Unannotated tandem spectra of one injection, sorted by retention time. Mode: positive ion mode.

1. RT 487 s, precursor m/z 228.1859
mass/charge, Rel. Int.
145.9281, 999
186.9561, 847
163.9381, 713
158.9602, 477
221.1460, 344
226.1331, 337
95.0824, 318
176.9703, 305
128.9485, 299
149.0749, 293
210.2215, 293
211.2287, 293
183.0882, 286
218.1058, 274
117.9361, 267
111.1142, 261
209.1229, 255
105.9345, 248
204.9632, 242

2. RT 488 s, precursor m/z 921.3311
mass/charge, Rel. Int.
459.2824, 999
919.5032, 885
465.2563, 847
273.2117, 809
918.4970, 809
380.1897, 746
384.2666, 734
488.3316, 734
907.5450, 708
599.3735, 695
226.9509, 632
255.2045, 632
857.9372, 632
448.2422, 619
498.8972, 619
535.9793, 607
415.8285, 594
481.3434, 594
661.1428, 581
759.2812, 581
376.2928, 569
451.2359, 569
519.7505, 569
551.1956, 569
853.4786, 569
917.5266, 569
617.3850, 556
677.8081, 556
902.4775, 556
460.2687, 544
645.3116, 544
862.4484, 544
197.0753, 531
622.2795, 531
763.5164, 531
903.5691, 531

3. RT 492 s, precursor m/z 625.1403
mass/charge, Rel. Int.
623.2447, 999
538.2553, 444
623.3689, 394
493.2588, 366
466.2361, 326
451.2046, 276
539.2539, 263
158.9655, 255
565.2401, 250
492.2088, 247
566.2433, 244
547.2310, 242
521.2509, 218
496.2731, 213
491.2060, 205
536.2336, 200
621.4001, 187
465.2307, 179
503.2363, 179
537.2387, 171
622.3221, 160
467.3666, 155
622.2408, 150
421.2255, 147
509.2148, 142
581.2839, 139
447.2159, 137
97.0579, 134
176.9859, 134
420.2174, 131
422.2520, 131
173.1343, 129
475.2534, 129
520.2467, 129
140.0610, 126
408.2184, 126

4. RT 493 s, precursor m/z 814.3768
mass/charge, Rel. Int.
540.3146, 999
493.3870, 782
268.0910, 747
541.3062, 704
183.1321, 686
257.1744, 582
137.0583, 573
149.0625, 530
638.4273, 486
183.1133, 478
351.1774, 460
495.4034, 460
309.9867, 452
494.3865, 443
257.2233, 426
543.3511, 426
518.2899, 417
524.2730, 417
187.1472, 408
142.0793, 400
337.2823, 400
512.3366, 400
604.3760, 400
746.9770, 391
759.4881, 391
212.1722, 382
309.2095, 382
471.1382, 382
609.4446, 382
678.9315, 382
798.5049, 382
153.0512, 374
369.1470, 374
524.3550, 374
534.2661, 374
538.2980, 374

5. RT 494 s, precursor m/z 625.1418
mass/charge, Rel. Int.
565.2416, 999
538.2516, 957
494.2571, 583
493.2617, 513
521.2559, 486
451.2117, 478
503.2396, 424
492.2070, 416
547.2252, 410
566.2464, 335
623.3790, 327
623.2422, 311
466.2295, 306
539.2545, 301
452.2187, 288
523.2403, 233
465.2260, 217
467.2319, 217
581.2772, 201
504.2416, 194
488.2122, 183
495.2645, 183
509.2100, 183
527.2532, 183
537.2476, 183
479.2258, 180
473.1922, 178
581.3187, 173
464.2077, 165
477.2304, 162
563.2546, 152
271.9815, 149
507.2691, 149
579.2938, 149
616.8702, 149
543.6947, 146

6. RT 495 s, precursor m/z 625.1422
mass/charge, Rel. Int.
466.2335, 999
451.2145, 924
565.2469, 697
494.2646, 603
493.2589, 557
465.2224, 549
538.2547, 520
492.2120, 508
521.2534, 479
623.4273, 437
503.2425, 404
540.2616, 380
523.2361, 351
623.2456, 343
421.2341, 330
505.2416, 330
539.2766, 330
550.2261, 330
566.2426, 289
522.2506, 281
622.2354, 276
169.1962, 273
579.2901, 273
422.2378, 264
526.2551, 260
492.2604, 248
504.2374, 244
452.2117, 239
572.2568, 235
506.2680, 227
330.2059, 219
504.1202, 219
580.2872, 215
385.2467, 206
459.2817, 202
161.1339, 198

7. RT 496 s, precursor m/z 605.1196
mass/charge, Rel. Int.
500.2165, 999
603.2162, 879
529.2194, 755
501.2207, 739
498.2042, 399
473.2276, 360
520.1995, 352
499.2064, 348
471.2084, 345
483.1704, 302
490.2333, 302
503.2092, 298
528.2068, 294
502.2298, 283
522.2213, 283
531.2009, 275
528.1768, 263
173.0485, 256
133.0973, 225
461.2112, 209
237.1593, 205
430.3746, 197
545.3443, 197
411.3648, 190
458.2162, 190
474.2356, 190
497.3390, 186
393.3635, 182
474.1982, 178
217.0847, 174
472.1810, 174
500.3521, 174
517.2519, 170
95.0942, 166
118.0660, 166
248.1121, 166

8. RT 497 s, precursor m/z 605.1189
mass/charge, Rel. Int.
603.0587, 999
500.0803, 755
529.0803, 473
501.0865, 415
499.0774, 323
498.0686, 312
527.0644, 274
528.0502, 220
486.0740, 200
484.0903, 171
483.0602, 162
502.0927, 160
483.0899, 154
469.0768, 153
484.0578, 146
444.1047, 140
490.1017, 138
518.0977, 126
473.0930, 123
546.0707, 123
531.0700, 121
514.0635, 113
603.1211, 112
471.0804, 104
456.1339, 99
497.0536, 99
474.1173, 94
522.0867, 91
221.0746, 90
445.1219, 90
485.1398, 85
469.7865, 83
532.0600, 83
485.0989, 82
506.0761, 80
563.0961, 80

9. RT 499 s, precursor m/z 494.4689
mass/charge, Rel. Int.
192.9518, 999
455.0762, 999
479.9869, 982
362.7298, 965
283.9770, 866
337.3953, 866
464.1385, 866
473.4936, 849
288.7642, 816
404.8009, 749
270.1735, 733
415.1076, 733
485.0732, 733
492.1129, 733
227.0551, 716
476.0509, 716
442.9911, 683
487.4902, 683
152.9805, 666
183.0140, 666
271.8338, 666
359.9656, 649
428.0467, 649
449.1377, 649
273.0686, 616
426.0570, 616
275.0938, 599
291.9943, 599
436.9951, 599
453.9862, 599
492.0281, 583
492.2828, 500

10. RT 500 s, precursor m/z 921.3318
mass/charge, Rel. Int.
435.0078, 999
465.0031, 862
877.0430, 789
878.0464, 439
436.0136, 334
893.0246, 327
297.0537, 258
447.0017, 254
833.0754, 223
450.9982, 216
466.0112, 195
918.9960, 157
834.0666, 141
409.0497, 131
298.0543, 122
853.0168, 118
602.9510, 117
835.0823, 110
895.0291, 106
149.0470, 97
630.8066, 96
787.4120, 94
176.9165, 92
257.0706, 92
449.0115, 92
894.0330, 92
491.9973, 89
424.9237, 87
867.0485, 87
918.8871, 87
919.0502, 87
190.9258, 85
183.0755, 84
213.0225, 84
448.9725, 82
606.0386, 82

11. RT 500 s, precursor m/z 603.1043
mass/charge, Rel. Int.
499.9389, 999
497.9366, 958
498.9370, 727
527.9206, 722
526.9200, 706
528.9257, 520
481.9514, 409
482.9574, 409
470.9524, 388
519.9357, 330
529.9270, 330
469.9518, 318
525.9105, 318
546.9285, 305
518.0260, 301
545.9319, 293
543.8964, 277
500.9441, 260
147.0333, 256
496.9184, 256
488.9582, 252
528.8878, 252
489.9810, 248
466.3216, 235
531.9323, 235
544.9206, 235
152.9679, 231
483.8814, 219
157.0145, 211
172.9878, 202
444.8680, 202
512.8729, 194
431.1175, 190
97.0227, 186
471.9184, 186
183.9756, 182

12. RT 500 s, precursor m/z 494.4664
mass/charge, Rel. Int.
486.9868, 999
270.1688, 659
288.7870, 559
321.0169, 539
492.9553, 529
220.8148, 519
385.0008, 519
288.7545, 510
469.0060, 510
487.9859, 510
228.8718, 489
242.1439, 479
268.1529, 479
419.8746, 460
492.5314, 460
221.8572, 449
487.5114, 449
260.9893, 440
294.7707, 429
436.9776, 420
314.8771, 410
442.0028, 410
476.0109, 410
239.0306, 400
260.8833, 400
434.0136, 400
367.9458, 390
462.4934, 390
391.0234, 370
450.0353, 370
280.8141, 360
436.0425, 360
476.4624, 360
290.7645, 350
492.0304, 340
491.0449, 250

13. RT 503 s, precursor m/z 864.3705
mass/charge, Rel. Int.
589.9861, 999
590.9907, 307
548.0000, 288
273.0701, 227
571.9843, 208
274.0714, 131
315.9079, 119
572.9976, 115
529.9991, 114
299.9204, 102
316.9007, 88
317.9194, 80
549.0023, 80
860.0416, 77
591.9960, 72
273.9215, 71
862.0265, 70
846.0638, 65
861.0153, 65
860.1075, 60
255.0736, 55
828.0540, 54
535.9128, 45
289.0847, 44
592.9980, 43
848.0743, 42
851.0565, 42
862.0780, 42
207.9061, 41
740.7450, 40
419.9565, 39
543.0883, 38
274.9206, 38
323.3560, 37
550.0054, 37
647.9288, 37

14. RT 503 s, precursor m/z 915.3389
mass/charge, Rel. Int.
457.0059, 999
426.0440, 964
459.0191, 470
465.0076, 259
458.0091, 235
460.0199, 221
427.0464, 203
297.0602, 178
553.9501, 168
355.0282, 156
189.0751, 150
273.0639, 150
893.0311, 144
552.9478, 142
337.0310, 140
395.0425, 138
873.0342, 132
913.0370, 132
413.0402, 130
297.9042, 126
228.0661, 124
447.0021, 122
146.9273, 118
276.0922, 118
435.0109, 115
631.9467, 115
899.0300, 115
161.0496, 113
365.0328, 113
580.0268, 113
911.0063, 113
874.0406, 109
897.0359, 107
494.2882, 105
885.0067, 105
307.9793, 103

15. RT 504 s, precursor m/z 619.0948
mass/charge, Rel. Int.
530.9468, 999
550.9651, 983
558.9272, 911
502.9651, 598
514.9567, 594
549.9529, 588
548.9454, 575
484.9663, 470
604.9493, 382
474.9528, 356
576.9216, 346
520.9329, 333
540.9459, 313
615.0723, 278
531.9496, 261
269.9052, 245
475.9605, 242
520.9701, 242
559.9250, 238
577.9231, 232
386.9591, 209
498.9402, 206
463.4697, 193
513.9551, 183
488.9627, 176
296.9196, 173
476.9683, 173
190.8847, 170
447.9871, 170
501.9275, 166
540.9070, 166
593.9047, 166
532.9455, 163
236.0141, 160
450.9688, 153
477.9751, 153

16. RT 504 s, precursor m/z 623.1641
mass/charge, Rel. Int.
551.1094, 999
531.0912, 932
550.1015, 914
559.0768, 801
605.1083, 635
532.0933, 511
503.1027, 465
552.1166, 457
549.1015, 416
521.1108, 398
606.1093, 342
560.0789, 335
476.0871, 327
477.0917, 309
499.0748, 307
577.0797, 307
485.0981, 292
486.1021, 239
489.0897, 229
553.1104, 210
494.1201, 204
515.1008, 201
516.1029, 201
478.1008, 194
488.1151, 194
475.0795, 183
477.1361, 175
459.0935, 169
461.0668, 166
541.0740, 153
488.0829, 151
578.0965, 148
500.0754, 143
507.0999, 140
517.0877, 140
534.1165, 137

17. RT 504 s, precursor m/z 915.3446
mass/charge, Rel. Int.
457.1310, 999
459.1456, 458
426.1576, 380
458.1318, 328
460.1479, 217
273.1419, 128
355.1289, 112
913.2848, 112
413.1524, 109
415.1575, 106
275.1546, 103
875.2612, 90
439.1382, 87
441.1394, 79
371.0752, 73
440.1315, 73
383.1530, 69
411.1466, 66
204.1017, 64
239.0343, 62
554.1003, 61
427.1596, 59
911.3464, 59
415.1291, 58
428.1561, 58
461.1474, 58
912.2898, 58
140.0041, 57
437.1342, 57
877.2740, 57
878.2761, 56
223.0453, 55
257.1516, 55
281.1508, 55
440.1649, 55
447.1339, 52

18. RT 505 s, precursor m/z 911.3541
mass/charge, Rel. Int.
457.1293, 999
458.1334, 736
459.1460, 735
426.1588, 611
413.1520, 422
383.1491, 366
355.1243, 263
273.1443, 183
257.1547, 178
907.1995, 161
908.2676, 142
460.1522, 141
395.1468, 137
275.1601, 133
896.2860, 133
497.1713, 130
349.1536, 122
146.9720, 118
873.2643, 113
412.1366, 109
427.1654, 109
547.1660, 105
218.0668, 104
226.8888, 102
274.1634, 102
594.1650, 102
461.1358, 100
909.3250, 100
159.0733, 98
353.0081, 98
151.1058, 96
220.1223, 96
276.1728, 96
416.1390, 96
237.0557, 94
555.5843, 94

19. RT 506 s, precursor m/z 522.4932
mass/charge, Rel. Int.
270.2390, 999
322.1221, 791
284.9774, 777
483.1001, 777
228.9167, 722
251.9200, 722
313.1860, 694
462.0944, 694
334.9084, 680
324.7806, 666
467.1075, 666
485.2057, 666
286.2315, 652
291.1058, 652
429.6634, 638
466.2835, 638
490.1749, 638
520.4399, 638
493.1350, 624
520.2375, 624
347.0980, 597
448.1562, 555
474.3159, 555
510.6104, 555
267.1036, 541
416.1378, 527
177.0706, 513
361.1331, 485
445.1247, 485
472.1087, 485
490.1397, 485
471.1099, 416

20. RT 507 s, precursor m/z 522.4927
mass/charge, Rel. Int.
270.1651, 999
500.4804, 504
448.9655, 495
513.5054, 468
519.0499, 459
466.9848, 441
347.6784, 432
495.9958, 432
298.9255, 423
494.4862, 423
186.9997, 414
252.7425, 414
317.7119, 414
501.9813, 414
242.9904, 405
399.4283, 405
488.8975, 405
446.9908, 396
479.4908, 396
237.8856, 387
411.1176, 387
202.9853, 378
481.5796, 378
270.9297, 369
368.0194, 369
431.0239, 369
491.0198, 369
147.0385, 360
328.8528, 360
424.6996, 360
520.0217, 360
260.8038, 351
271.1655, 351
489.9801, 351
514.6194, 351
146.9879, 342

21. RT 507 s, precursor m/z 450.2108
mass/charge, Rel. Int.
175.9780, 999
201.0711, 786
267.0018, 773
447.0707, 733
191.0721, 679
443.0378, 679
173.0381, 666
385.1270, 653
134.0317, 613
161.0412, 613
176.9537, 613
243.8222, 613
248.1620, 599
309.0737, 533
448.0260, 533
447.0175, 520
213.0493, 506
273.0688, 506
176.9780, 493
434.9811, 493
198.8910, 480
320.9574, 466
359.9812, 466
408.7775, 466

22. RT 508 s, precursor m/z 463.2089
mass/charge, Rel. Int.
271.0959, 999
289.0965, 778
198.9836, 548
242.1536, 504
411.9852, 486
447.0326, 451
121.0311, 433
159.0255, 433
180.9452, 433
334.0135, 433
272.0901, 407
197.1163, 389
214.1308, 389
355.9578, 371
422.9509, 371
188.0457, 345
187.9994, 336
262.7832, 336
205.0766, 327
217.0018, 327
419.7455, 318
435.7698, 318
279.0444, 309
461.0178, 301

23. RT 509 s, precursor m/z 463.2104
mass/charge, Rel. Int.
289.1727, 999
159.0735, 672
266.0475, 551
441.9564, 534
222.9950, 465
461.1628, 439
135.0835, 431
387.1664, 431
405.1271, 413
233.1651, 405
342.1999, 405
423.1307, 405
219.0052, 396
229.1542, 388
136.0773, 379
171.0675, 379
214.1916, 370
272.1604, 370
151.1035, 362
377.0976, 362
392.0477, 362
461.2217, 362
403.7068, 344
424.1176, 344
333.1154, 336
394.1067, 336
448.1977, 336
107.0553, 327
327.8385, 327
158.9781, 319
271.1619, 319
419.0929, 310
447.1674, 310
175.1299, 301
205.1339, 276

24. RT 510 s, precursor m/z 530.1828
mass/charge, Rel. Int.
527.2501, 999
527.2874, 760
499.2525, 687
335.2249, 635
527.3299, 614
490.8100, 593
470.2451, 573
528.2945, 573
475.7107, 552
505.2771, 552
425.8287, 531
459.2668, 531
528.3501, 531
433.2517, 510
526.4035, 510
158.9662, 500
465.7211, 489
135.1133, 479
508.2962, 479
206.0495, 468
470.7372, 468
226.9477, 458
487.2853, 458
495.2635, 458
519.3284, 448
478.7336, 437
502.2491, 437
133.0833, 427
401.8278, 427
210.1109, 416
415.1833, 406
257.0768, 396
270.9817, 396
363.1508, 396
399.2632, 396
419.2273, 396

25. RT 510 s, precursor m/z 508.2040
mass/charge, Rel. Int.
481.2756, 999
213.1590, 751
206.0415, 705
122.1039, 688
462.2607, 678
463.2740, 660
296.1607, 587
454.2840, 577
506.3354, 568
471.7479, 559
209.1257, 550
160.0367, 532
162.1303, 532
476.2533, 532
131.0856, 522
467.8104, 522
274.2144, 513
439.2530, 513
187.0549, 495
241.2148, 495
255.2142, 495
436.2817, 495
244.2125, 477
301.1698, 477
480.2770, 477
125.0992, 467
145.0959, 467
474.2406, 467
257.0481, 458
147.1125, 449
162.0315, 449
506.3780, 449
292.1837, 431
173.1334, 422
150.0546, 412
166.0863, 412

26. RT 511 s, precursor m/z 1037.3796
mass/charge, Rel. Int.
530.2819, 999
531.2897, 406
530.1262, 139
270.9784, 118
916.2933, 110
269.2256, 103
133.0948, 97
403.3409, 97
455.2345, 97
463.2339, 95
490.2811, 95
1002.9553, 95
480.9241, 93
1018.2188, 93
226.9429, 91
995.5771, 91
521.2346, 89
633.2521, 89
976.5885, 89
910.9765, 85
993.7823, 85
493.2773, 82
483.2264, 80
691.3646, 80
756.3666, 80
972.4515, 80
211.1506, 78
441.2821, 78
773.3597, 78
995.7153, 78
1035.4850, 78
532.2837, 76
992.4752, 76
205.1594, 74

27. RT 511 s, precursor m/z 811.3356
mass/charge, Rel. Int.
809.4691, 999
517.2772, 664
518.2702, 351
535.2837, 194
466.5494, 184
540.3149, 182
809.2997, 167
267.8533, 146
584.4542, 141
197.0112, 136
268.0985, 134
421.2267, 131
532.2963, 129
494.5649, 126
631.5067, 126
331.2227, 124
345.2117, 124
335.2427, 121
554.2555, 121
326.1686, 119
493.2836, 119
243.0823, 116
333.2389, 116
521.3173, 116
687.3585, 116
740.9710, 114
351.1970, 111
447.0783, 111
608.4250, 111
610.9120, 111
762.3554, 111
795.5219, 111
473.1803, 108
791.3430, 108
115.0713, 106
389.2445, 106

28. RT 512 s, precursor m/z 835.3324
mass/charge, Rel. Int.
517.2709, 999
832.5079, 674
765.4297, 641
832.5488, 591
832.5922, 558
337.2467, 500
637.3305, 474
151.0739, 458
583.3628, 441
240.1903, 433
498.3023, 433
693.2819, 425
173.1348, 416
546.1995, 416
702.8518, 416
215.1715, 383
496.3011, 383
540.3188, 383
246.1602, 375
355.1721, 375
831.5762, 375
411.3089, 366
588.6951, 366
831.4637, 366
691.4807, 358
694.8597, 358
217.1081, 350
231.0159, 341
239.1183, 341
243.9362, 341
438.2961, 341
447.2382, 341
486.8739, 341
546.2553, 341
555.3382, 341
559.2769, 341

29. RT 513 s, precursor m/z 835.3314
mass/charge, Rel. Int.
533.2675, 999
517.2675, 990
273.2174, 837
832.5790, 700
831.5685, 691
518.2877, 640
763.4659, 623
559.2969, 589
269.0629, 547
796.4677, 487
160.1176, 470
424.8938, 470
380.0195, 461
765.4039, 461
644.4535, 452
178.0629, 444
363.1363, 444
226.9661, 435
256.1784, 435
289.2191, 435
833.4044, 435
155.9677, 427
158.9629, 427
257.2221, 427
329.1113, 427
161.1364, 418
227.0561, 410
822.5602, 410
279.1896, 393
281.1346, 384
309.0460, 384
381.1647, 384
491.1989, 384
595.3863, 384
831.7050, 384
163.1100, 376

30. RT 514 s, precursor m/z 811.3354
mass/charge, Rel. Int.
809.2371, 999
517.1325, 578
518.1343, 264
519.1401, 219
807.2487, 213
808.2993, 190
541.1506, 187
540.1617, 178
183.1177, 169
385.1494, 169
535.1063, 166
315.0235, 163
687.9642, 160
389.1973, 154
611.2780, 151
699.2083, 151
153.0468, 148
610.2899, 148
648.2581, 148
316.0802, 145
333.1476, 145
648.1061, 145
231.1434, 142
535.1602, 142
793.2496, 142
145.0107, 139
366.9407, 139
705.6783, 139
731.3018, 139
791.2819, 139
202.9894, 136
265.8953, 136
533.1322, 136
809.0283, 136
463.0313, 133
494.4240, 133

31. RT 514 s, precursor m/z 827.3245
mass/charge, Rel. Int.
825.2515, 999
517.1295, 397
659.1532, 287
481.0575, 280
226.8842, 210
243.0099, 200
649.1600, 195
589.1252, 192
519.1310, 190
824.2983, 190
441.0482, 187
373.0074, 185
590.1395, 180
783.2289, 175
385.0695, 170
660.2135, 167
824.1339, 157
690.2071, 155
823.3074, 155
577.1561, 152
631.1597, 147
699.1790, 145
387.0233, 142
401.0498, 140
535.1523, 140
660.1599, 140
810.2597, 137
415.0407, 135
455.0178, 135
369.0436, 130
633.2874, 130
121.0071, 125
245.0206, 125
408.1646, 125
495.0762, 125
602.2193, 125

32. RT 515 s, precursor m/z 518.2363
mass/charge, Rel. Int.
507.1051, 999
485.1576, 962
237.9041, 945
298.0819, 945
226.9641, 926
473.1292, 908
499.1039, 908
516.3718, 908
455.1111, 871
469.1261, 836
210.0598, 817
256.1786, 817
442.2538, 817
515.2328, 817
129.0525, 799
429.0654, 799
501.2396, 799
176.9091, 781
355.7729, 781
288.1735, 763
413.1033, 763
431.0582, 763
460.0956, 763
501.1683, 763
516.1729, 763
219.0525, 745
254.0685, 745
474.1121, 745
489.1137, 745
224.9007, 727
290.9292, 727
329.1225, 727
297.0729, 708
477.1754, 708
507.7073, 690
177.0388, 672

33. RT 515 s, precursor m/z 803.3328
mass/charge, Rel. Int.
589.1279, 999
517.1458, 866
243.0213, 652
373.0177, 439
301.0011, 421
525.1275, 416
801.2468, 404
565.1475, 398
103.0102, 375
610.2874, 375
688.2330, 375
413.0997, 335
414.0962, 329
785.2518, 329
483.0939, 323
631.1979, 323
518.1365, 318
603.1447, 306
645.1915, 306
419.0526, 300
441.0580, 300
241.0105, 294
298.1472, 294
387.0220, 294
497.1678, 289
378.1225, 277
659.1898, 277
661.2344, 277
143.0457, 271
226.8922, 260
315.0163, 260
579.1343, 260
633.2001, 260
729.2587, 260
363.1547, 254
556.2103, 254

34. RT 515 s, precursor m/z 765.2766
mass/charge, Rel. Int.
608.2690, 999
616.1798, 865
420.0959, 850
149.0515, 835
471.8145, 835
288.8561, 775
583.2855, 761
115.0463, 745
311.1617, 745
310.1553, 731
441.1619, 731
582.2576, 716
144.0325, 701
599.2594, 701
601.3213, 701
745.9385, 701
158.9156, 686
327.1080, 671
350.3300, 671
501.2485, 671
521.2569, 671
223.0725, 656
741.8795, 656
744.2495, 656
321.0872, 641
273.1328, 626
327.1979, 626
604.4086, 626
300.1671, 611
466.4095, 611
566.0685, 611
87.1121, 596
135.0813, 596
281.8590, 596
300.9536, 596
375.1456, 596

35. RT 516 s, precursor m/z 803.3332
mass/charge, Rel. Int.
589.1348, 999
517.1317, 768
801.2568, 472
729.2024, 399
590.1387, 369
687.2249, 344
688.2379, 344
334.1730, 340
493.1408, 340
508.0954, 295
645.1732, 290
553.1496, 285
385.1765, 281
256.8890, 276
200.9873, 266
413.0954, 261
619.1757, 256
659.1927, 256
783.8633, 256
441.1706, 251
632.1833, 251
173.0823, 246
426.1072, 246
518.1339, 246
579.1471, 241
647.2551, 241
717.2336, 241
486.1057, 236
315.0147, 231
540.1492, 231
131.0490, 226
344.0095, 226
475.0696, 226
572.1622, 226
175.9022, 222
743.2778, 222

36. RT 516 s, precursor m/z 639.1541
mass/charge, Rel. Int.
538.1096, 999
465.1017, 544
466.1061, 493
539.1114, 334
503.1012, 296
521.1058, 277
493.1303, 267
522.1089, 258
451.0823, 242
637.2476, 232
566.0892, 226
492.0818, 219
548.0968, 219
565.0910, 216
621.0981, 210
283.1831, 207
482.1380, 197
407.1098, 191
215.8107, 185
236.9169, 185
547.0759, 178
467.1091, 172
479.1110, 172
461.1209, 169
126.0394, 162
342.0639, 153
504.1049, 150
569.1618, 150
311.2072, 146
424.1054, 146
476.7102, 146
508.1268, 146
204.0223, 143
423.1227, 143
452.0921, 143
477.0708, 143

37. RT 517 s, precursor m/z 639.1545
mass/charge, Rel. Int.
538.2497, 999
565.2407, 565
465.2286, 347
451.2100, 337
503.2385, 325
537.2415, 325
539.2573, 321
521.2484, 304
493.2527, 279
622.2803, 254
494.2555, 246
566.2474, 244
492.2088, 225
504.2433, 225
526.2531, 195
522.2586, 192
637.2695, 180
467.2338, 178
452.2188, 176
466.2376, 166
491.2087, 166
421.2303, 161
495.2483, 143
540.2657, 130
548.2279, 130
523.2344, 122
567.2515, 122
404.9211, 120
621.2590, 120
461.2299, 116
213.1520, 107
597.2968, 105
564.6559, 103
547.2238, 101
335.2505, 99
488.2347, 99

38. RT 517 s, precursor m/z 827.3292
mass/charge, Rel. Int.
517.2764, 999
781.4417, 732
825.4757, 610
809.4784, 571
659.3411, 517
782.4472, 489
700.4150, 428
810.5136, 353
741.4222, 335
742.4241, 332
699.4084, 328
576.2776, 321
301.0847, 314
371.1733, 307
605.3202, 303
453.1970, 293
315.1000, 278
732.3831, 264
660.3090, 257
783.4451, 257
701.4173, 246
702.4140, 246
397.1906, 235
243.0837, 232
589.2980, 228
592.3015, 228
671.3737, 228
518.2878, 225
631.3438, 214
443.1955, 211
789.3562, 207
333.2484, 203
539.2842, 203
221.1490, 196
313.1729, 196
442.1688, 193

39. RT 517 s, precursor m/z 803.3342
mass/charge, Rel. Int.
729.4116, 999
413.2135, 763
301.0996, 510
717.4095, 442
552.2797, 426
315.0949, 379
550.2581, 368
633.3875, 357
687.4130, 357
801.4777, 337
549.2584, 331
590.2906, 331
517.2659, 326
609.4356, 326
371.1651, 300
603.3036, 300
609.4948, 300
579.3212, 295
381.1524, 284
589.2933, 279
715.4120, 279
329.2191, 268
617.3333, 268
241.0666, 252
464.2238, 252
145.0956, 247
207.1422, 247
209.0970, 247
430.1388, 247
493.3003, 247
512.2924, 247
800.4923, 247
109.1036, 242
421.2098, 242
443.2671, 242
495.2848, 242

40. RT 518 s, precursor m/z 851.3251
mass/charge, Rel. Int.
517.2657, 999
805.4428, 999
806.4547, 866
723.4057, 592
847.4637, 570
724.4188, 528
849.5250, 378
807.4619, 356
763.4461, 347
529.2386, 334
315.1061, 330
684.3749, 313
315.1585, 309
781.4155, 300
133.1017, 283
282.2062, 274
405.2255, 274
695.3783, 274
467.1910, 270
657.3773, 257
848.4893, 253
301.0727, 249
489.2729, 249
751.4716, 240
790.3181, 236
470.2280, 232
571.3615, 232
847.5665, 232
787.4776, 227
613.4852, 223
631.3260, 223
162.1329, 214
185.1331, 214
399.8997, 214
473.2273, 214
473.2663, 210

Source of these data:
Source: Cyanobacteria
Instrument: maXis
Preparation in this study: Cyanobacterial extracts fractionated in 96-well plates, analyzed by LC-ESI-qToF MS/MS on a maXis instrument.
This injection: method: LC-ESI-qToF MS/MS, maXis
Data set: Cyanobacteria
